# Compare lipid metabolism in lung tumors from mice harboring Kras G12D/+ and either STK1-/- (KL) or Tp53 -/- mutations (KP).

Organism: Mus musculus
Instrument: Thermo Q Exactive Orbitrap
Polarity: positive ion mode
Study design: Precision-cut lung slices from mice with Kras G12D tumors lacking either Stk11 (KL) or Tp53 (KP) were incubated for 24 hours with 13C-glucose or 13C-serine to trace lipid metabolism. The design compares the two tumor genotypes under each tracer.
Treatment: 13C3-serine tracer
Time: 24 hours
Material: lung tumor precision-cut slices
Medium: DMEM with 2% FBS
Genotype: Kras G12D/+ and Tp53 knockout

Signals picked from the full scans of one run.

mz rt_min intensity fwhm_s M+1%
665.511 13.25 3.3e6 6 49
926.816 13.25 3.0e6 14 -
882.790 13.25 2.0e6 13 -
806.607 13.25 1.7e6 9 -
796.739 13.25 1.7e6 15 -
802.572 13.25 1.3e6 7 -
695.573 13.25 1.1e6 10 53
618.545 13.25 9.1e5 7 -
930.850 13.25 9.0e5 17 -
928.823 13.25 8.8e5 11 -
1000.833 13.25 7.0e5 21 -
827.662 13.25 5.5e5 12 -
698.254 13.26 3.8e6 5 55
626.572 13.26 1.3e6 7 52
666.545 13.26 1.2e6 6 54
602.565 13.26 6.6e5 4 -
819.694 13.26 6.3e5 6 -
961.737 13.26 5.7e5 6 -
828.743 13.26 5.6e5 15 -
806.647 13.27 3.5e6 4 42
775.668 13.27 1.8e6 5 49
604.602 13.27 1.3e6 5 51
885.774 13.27 9.3e5 20 -
702.588 13.27 8.0e5 6 57
567.528 13.27 6.6e5 4 -
848.615 13.27 5.3e6 6 53
692.624 13.27 2.6e6 13 -
951.740 13.27 1.8e6 8 65
1136.803 13.27 1.6e6 5 68
877.725 13.27 1.4e6 6 57
797.742 13.27 9.2e5 14 -
619.529 13.28 5.7e6 6 42
547.544 13.28 2.3e6 10 40
826.659 13.28 2.1e6 9 -
563.503 13.28 2.0e6 6 28
598.540 13.28 2.0e6 6 34
927.819 13.28 1.8e6 18 -
883.794 13.28 1.7e6 9 35
646.561 13.28 1.4e6 17 42
608.527 13.28 1.4e6 5 46
582.582 13.28 1.2e6 4 -
540.535 13.28 1.2e6 5 40
981.867 13.28 1.1e6 21 -
716.603 13.28 1.0e6 5 45
622.614 13.28 9.3e5 4 48
1074.773 13.28 8.7e5 5 72
752.675 13.28 7.7e5 15 -
852.743 13.28 6.7e5 10 62
967.714 13.28 6.6e5 10 -
591.571 13.28 6.2e5 5 -
617.533 13.28 5.4e5 10 -
902.728 13.29 4.8e6 8 33
641.511 13.29 4.5e6 5 44
804.590 13.29 4.0e6 5 50
718.610 13.29 2.0e6 6 52
1276.353 13.29 1.9e6 8 121
564.571 13.29 1.9e6 13 -
745.622 13.29 1.4e6 6 57
614.587 13.29 1.4e6 5 48
926.780 13.29 1.1e6 7 65
846.638 13.29 9.7e5 5 -
960.877 13.29 8.6e5 18 -
1030.879 13.29 7.8e5 23 -
914.849 13.29 6.4e5 14 -
912.645 13.29 6.0e5 4 72
829.651 13.29 6.0e5 15 -
691.527 13.29 5.6e5 4 -
657.485 13.29 5.2e5 4 -
628.603 13.29 5.2e5 7 -
632.597 13.30 1.6e6 6 44
669.545 13.30 1.2e6 7 -
651.534 13.30 5.3e5 8 -
832.663 13.32 2.3e6 5 60
682.634 13.32 7.7e5 5 -
893.670 13.32 6.5e5 6 -
850.668 13.33 2.4e6 7 60
1574.329 13.33 1.2e6 4 115
828.646 13.33 1.1e6 9 -
808.620 13.33 6.2e5 6 -
801.685 13.33 2.3e6 5 46
630.617 13.33 2.0e6 5 40
776.643 13.33 1.7e6 8 -
648.629 13.33 1.3e6 6 65
939.794 13.33 6.9e5 9 -
632.624 13.33 6.1e5 5 -
836.615 13.33 5.3e5 3 -
748.586 13.35 1.9e6 6 -
1600.345 13.37 4.9e6 5 129
853.650 13.37 7.6e5 2 -
1593.268 13.37 7.0e5 7 -
749.589 13.38 1.2e6 6 -
830.605 13.38 7.5e5 4 -
668.561 13.38 5.2e5 6 -
851.640 13.39 2.2e6 13 53
1595.278 13.39 7.7e5 3 -
802.532 13.39 7.2e5 8 -
1648.343 13.39 7.0e5 6 -
1547.244 13.39 7.0e5 4 52
825.069 13.39 6.9e5 8 -
1603.307 13.40 1.0e6 5 74
